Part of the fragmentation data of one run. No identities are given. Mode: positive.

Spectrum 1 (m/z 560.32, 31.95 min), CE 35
m/z 519.09 <1.00> 297.01 <0.84> 541.98 <0.81> 542.71 <0.77> 492.06 <0.43>

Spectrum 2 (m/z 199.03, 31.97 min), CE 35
m/z 157.97 <1.00> 181.13 <0.46> 107.07 <0.34> 163.08 <0.27> 114.10 <0.25> 68.79 <0.23> 110.40 <0.22> 82.95 <0.21> 121.04 <0.21> 92.98 <0.20> 97.09 <0.19> 111.00 <0.13> 124.88 <0.12> 71.41 <0.12> 79.03 <0.11> 84.96 <0.10> 97.89 <0.08> 143.08 <0.07> 135.96 <0.07> 94.25 <0.07> 128.86 <0.06> 179.98 <0.06> 122.27 <0.06> 126.95 <0.06> 199.14 <0.06> 100.00 <0.05> 72.59 <0.04> 74.16 <0.03>

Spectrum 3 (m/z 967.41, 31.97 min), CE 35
m/z 915.91 <1.00> 542.90 <0.52>

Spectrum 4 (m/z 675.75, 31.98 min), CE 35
m/z 187.72 <1.00> 616.65 <0.82> 358.05 <0.33> 644.41 <0.20>

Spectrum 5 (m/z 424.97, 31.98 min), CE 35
m/z 302.21 <1.00> 333.23 <0.61>

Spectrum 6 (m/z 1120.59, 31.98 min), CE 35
m/z 332.22 <1.00> 419.09 <0.55>

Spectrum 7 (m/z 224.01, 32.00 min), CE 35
m/z 182.89 <1.00> 207.09 <0.85> 177.89 <0.08> 200.84 <0.07> 211.57 <0.03> 207.82 <0.02> 158.52 <0.01> 168.22 <0.01>

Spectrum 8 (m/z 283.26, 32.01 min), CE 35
m/z 265.16 <1.00> 241.67 <0.27> 247.31 <0.20> 177.01 <0.10> 135.05 <0.06> 185.17 <0.05> 194.88 <0.05> 152.94 <0.04> 182.96 <0.04> 191.17 <0.03> 115.87 <0.03> 154.99 <0.03> 266.56 <0.03> 227.41 <0.03> 209.43 <0.03> 94.87 <0.03> 239.21 <0.02> 81.03 <0.02> 262.95 <0.02> 213.22 <0.01> 222.87 <0.01> 149.01 <0.01> 151.05 <0.01> 143.01 <0.01> 171.27 <0.01> 203.19 <0.01> 113.04 <0.01> 231.17 <0.01>

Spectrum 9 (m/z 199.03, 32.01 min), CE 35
m/z 157.95 <1.00> 111.01 <0.68> 121.07 <0.50> 107.12 <0.45> 181.08 <0.38> 98.05 <0.31> 128.05 <0.29> 135.03 <0.24> 82.97 <0.23> 97.13 <0.18> 125.04 <0.17> 180.30 <0.15> 99.98 <0.14> 142.05 <0.14> 138.32 <0.14> 122.12 <0.13> 83.93 <0.13> 69.09 <0.13> 138.97 <0.12> 94.90 <0.09> 92.03 <0.08> 152.22 <0.08> 133.05 <0.08> 71.77 <0.08> 70.71 <0.08> 85.91 <0.07> 140.09 <0.06> 114.17 <0.05>

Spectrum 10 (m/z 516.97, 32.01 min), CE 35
m/z 499.49 <1.00> 481.37 <0.56> 299.23 <0.33>

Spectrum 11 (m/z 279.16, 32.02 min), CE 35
m/z 204.88 <1.00> 167.00 <0.12> 149.03 <0.10> 261.09 <0.10> 204.26 <0.08> 223.12 <0.06> 233.04 <0.02> 238.01 <0.02> 113.16 <0.02> 161.03 <0.02> 163.18 <0.01> 156.15 <0.01> 191.27 <0.01> 249.01 <0.01> 119.06 <0.01>

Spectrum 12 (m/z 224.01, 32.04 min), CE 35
m/z 182.90 <1.00> 207.06 <0.65> 200.75 <0.11> 177.96 <0.09> 198.80 <0.05> 180.01 <0.03> 208.06 <0.03> 192.81 <0.02> 121.19 <0.02> 175.32 <0.02> 177.14 <0.02> 178.84 <0.02> 83.08 <0.01> 204.20 <0.01>

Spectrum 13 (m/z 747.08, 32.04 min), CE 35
m/z 728.73 <1.00> 714.52 <0.49>

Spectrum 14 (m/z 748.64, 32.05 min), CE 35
m/z 699.95 <1.00> 740.32 <0.59> 387.62 <0.41>

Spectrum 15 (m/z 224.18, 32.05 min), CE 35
m/z 182.95 <1.00> 207.13 <0.81> 204.10 <0.10> 192.94 <0.07> 208.13 <0.06> 141.13 <0.03> 200.92 <0.03> 178.02 <0.02> 139.86 <0.02>

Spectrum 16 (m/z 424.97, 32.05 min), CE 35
m/z 401.53 <1.00> 313.23 <0.87> 407.09 <0.82> 393.57 <0.77> 392.76 <0.70> 215.35 <0.53> 365.24 <0.37> 389.61 <0.17>

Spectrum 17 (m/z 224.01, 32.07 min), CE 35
m/z 182.95 <1.00> 207.16 <0.49> 200.81 <0.10> 180.08 <0.05> 193.09 <0.03> 206.14 <0.03> 204.01 <0.02> 131.06 <0.01> 137.29 <0.01> 189.31 <0.01> 160.82 <0.01> 205.25 <0.01> 207.95 <0.01> 135.93 <0.01>

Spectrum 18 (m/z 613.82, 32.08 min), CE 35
m/z 613.87 <1.00> 293.22 <0.96> 585.08 <0.68> 600.13 <0.49> 283.13 <0.41> 356.96 <0.40> 572.82 <0.37> 358.18 <0.33> 557.58 <0.28> 520.86 <0.26> 531.22 <0.25> 567.99 <0.21> 327.44 <0.18> 411.17 <0.16> 539.90 <0.13>

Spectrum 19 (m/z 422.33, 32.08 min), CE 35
m/z 390.86 <1.00> 405.21 <0.39> 400.78 <0.15> 404.05 <0.15> 267.72 <0.15> 259.17 <0.14>

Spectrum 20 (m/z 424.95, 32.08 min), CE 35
m/z 415.44 <1.00> 365.21 <0.96> 407.74 <0.88> 404.31 <0.75> 401.36 <0.68> 178.21 <0.63> 272.50 <0.60> 322.04 <0.57> 370.87 <0.54> 393.22 <0.36> 119.02 <0.32> 379.44 <0.28> 367.92 <0.28> 378.61 <0.25> 337.13 <0.25> 310.51 <0.24> 409.82 <0.22> 375.25 <0.20> 301.27 <0.18> 383.88 <0.16> 406.66 <0.14>

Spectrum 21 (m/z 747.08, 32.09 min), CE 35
m/z 658.58 <1.00> 666.99 <0.55> 273.18 <0.44> 718.25 <0.17> 720.56 <0.17>

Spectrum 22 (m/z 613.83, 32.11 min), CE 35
m/z 492.46 <1.00> 567.92 <0.74> 287.18 <0.56> 455.26 <0.37> 403.00 <0.30> 316.53 <0.10>

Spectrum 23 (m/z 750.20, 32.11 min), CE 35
m/z 734.69 <1.00> 486.89 <0.13> 706.86 <0.09>

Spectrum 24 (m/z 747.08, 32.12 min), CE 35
m/z 676.53 <1.00> 546.32 <0.76> 734.49 <0.66> 617.46 <0.61> 726.57 <0.54> 650.41 <0.44>

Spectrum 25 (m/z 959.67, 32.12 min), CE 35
m/z 732.99 <1.00>

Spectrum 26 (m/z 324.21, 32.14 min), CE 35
m/z 268.16 <1.00> 212.07 <0.02>

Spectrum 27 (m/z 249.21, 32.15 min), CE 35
m/z 172.98 <1.00> 114.92 <0.18> 174.92 <0.13> 116.86 <0.08> 231.01 <0.06> 208.03 <0.04> 193.04 <0.04> 202.93 <0.03> 191.08 <0.02> 100.89 <0.02> 221.22 <0.02> 187.15 <0.02> 137.15 <0.02> 107.17 <0.01> 209.23 <0.01> 97.17 <0.01>

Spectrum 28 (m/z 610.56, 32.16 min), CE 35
m/z 534.81 <1.00> 587.30 <0.60> 288.93 <0.33> 591.70 <0.31>

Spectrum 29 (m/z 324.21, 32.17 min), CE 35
m/z 268.21 <1.00> 212.01 <0.02>

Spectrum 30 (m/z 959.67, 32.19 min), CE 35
m/z 427.53 <1.00> 701.23 <0.95> 311.39 <0.71>

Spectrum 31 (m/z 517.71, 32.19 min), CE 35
m/z 460.44 <1.00> 485.34 <0.57> 476.72 <0.45> 495.52 <0.43> 498.99 <0.14> 470.47 <0.14> 461.17 <0.13> 474.53 <0.10> 471.98 <0.09> 268.92 <0.08>

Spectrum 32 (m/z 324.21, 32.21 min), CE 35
m/z 268.15 <1.00> 212.04 <0.03>

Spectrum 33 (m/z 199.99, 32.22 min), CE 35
m/z 158.91 <1.00> 176.65 <0.03> 183.24 <0.02> 182.03 <0.02> 112.09 <0.02> 97.02 <0.02> 107.88 <0.02> 99.15 <0.01> 172.08 <0.01> 100.44 <0.01> 109.37 <0.01>

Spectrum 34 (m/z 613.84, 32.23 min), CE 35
m/z 478.91 <1.00>

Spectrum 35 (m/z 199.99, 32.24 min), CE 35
m/z 158.90 <1.00> 82.88 <0.02> 88.31 <0.02> 83.86 <0.02> 70.65 <0.02> 108.13 <0.02> 156.12 <0.01> 157.71 <0.01> 111.17 <0.01> 138.44 <0.01> 182.22 <0.01> 143.96 <0.01> 126.08 <0.01>

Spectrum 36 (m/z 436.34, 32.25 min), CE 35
m/z 391.15 <1.00> 279.19 <0.27> 366.58 <0.14> 167.10 <0.11> 315.22 <0.08>

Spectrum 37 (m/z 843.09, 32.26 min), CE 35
m/z 617.04 <1.00> 785.90 <0.86> 742.31 <0.80> 746.91 <0.68> 698.17 <0.34>

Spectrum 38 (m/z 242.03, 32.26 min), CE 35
m/z 200.91 <1.00> 182.24 <0.06> 209.04 <0.05>

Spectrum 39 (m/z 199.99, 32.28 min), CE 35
m/z 158.83 <1.00> 80.93 <0.02> 102.06 <0.02> 83.17 <0.02> 199.69 <0.02> 176.20 <0.02> 113.71 <0.02> 100.97 <0.01> 181.97 <0.01>

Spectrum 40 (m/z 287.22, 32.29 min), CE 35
m/z 222.77 <1.00> 269.02 <0.96> 225.27 <0.43> 245.81 <0.32> 240.98 <0.23> 93.29 <0.22> 134.96 <0.20> 214.06 <0.15> 118.81 <0.07>

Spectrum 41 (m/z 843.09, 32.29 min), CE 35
m/z 503.04 <1.00>

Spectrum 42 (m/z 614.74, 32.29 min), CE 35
m/z 557.52 <1.00>

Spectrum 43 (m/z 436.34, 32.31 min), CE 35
m/z 390.80 <1.00> 370.78 <0.25> 251.75 <0.05> 355.27 <0.04> 427.16 <0.03> 391.53 <0.03> 257.22 <0.03> 260.44 <0.02>

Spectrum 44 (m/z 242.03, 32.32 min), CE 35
m/z 200.96 <1.00> 224.16 <0.33> 134.01 <0.16> 139.05 <0.14> 122.89 <0.14> 210.20 <0.09> 184.12 <0.08> 197.82 <0.07> 200.04 <0.05>

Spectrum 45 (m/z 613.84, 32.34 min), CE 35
m/z 462.01 <1.00> 568.65 <0.79>

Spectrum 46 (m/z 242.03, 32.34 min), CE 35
m/z 200.88 <1.00> 225.30 <0.23> 224.24 <0.13> 213.99 <0.11> 183.22 <0.08> 117.43 <0.05> 195.83 <0.04>

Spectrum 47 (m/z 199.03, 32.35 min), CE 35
m/z 96.85 <1.00> 158.02 <0.86> 181.06 <0.54> 162.81 <0.52> 138.87 <0.50> 110.05 <0.46> 154.94 <0.43> 97.98 <0.36> 100.90 <0.35> 168.57 <0.29> 83.07 <0.24> 138.13 <0.24> 127.85 <0.24> 95.87 <0.20> 111.55 <0.17> 83.99 <0.16> 93.02 <0.14> 99.83 <0.13> 110.94 <0.08>

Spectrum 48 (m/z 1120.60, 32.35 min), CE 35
m/z 877.95 <1.00> 1084.08 <0.77> 763.33 <0.67>

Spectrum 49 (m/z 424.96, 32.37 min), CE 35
m/z 384.12 <1.00> 141.03 <0.20>

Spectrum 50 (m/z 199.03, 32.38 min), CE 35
m/z 157.88 <1.00> 180.92 <0.58> 120.93 <0.35> 94.88 <0.26> 110.95 <0.23> 97.10 <0.21> 99.63 <0.17> 96.28 <0.16> 93.02 <0.15> 106.92 <0.14> 124.91 <0.14> 72.03 <0.13> 68.97 <0.13> 82.95 <0.12> 80.89 <0.10> 84.09 <0.10> 98.12 <0.09> 66.86 <0.08> 156.26 <0.08> 135.18 <0.06> 127.93 <0.06> 163.19 <0.05> 81.67 <0.05> 153.19 <0.05> 115.30 <0.05> 170.93 <0.04> 114.19 <0.04> 123.10 <0.04>

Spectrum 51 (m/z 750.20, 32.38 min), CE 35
m/z 732.95 <1.00> 622.88 <0.43> 712.26 <0.34> 652.81 <0.31>

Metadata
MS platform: LTQ-FT (Thermo Fisher Scientific)
Sample: a blank or control run
Study: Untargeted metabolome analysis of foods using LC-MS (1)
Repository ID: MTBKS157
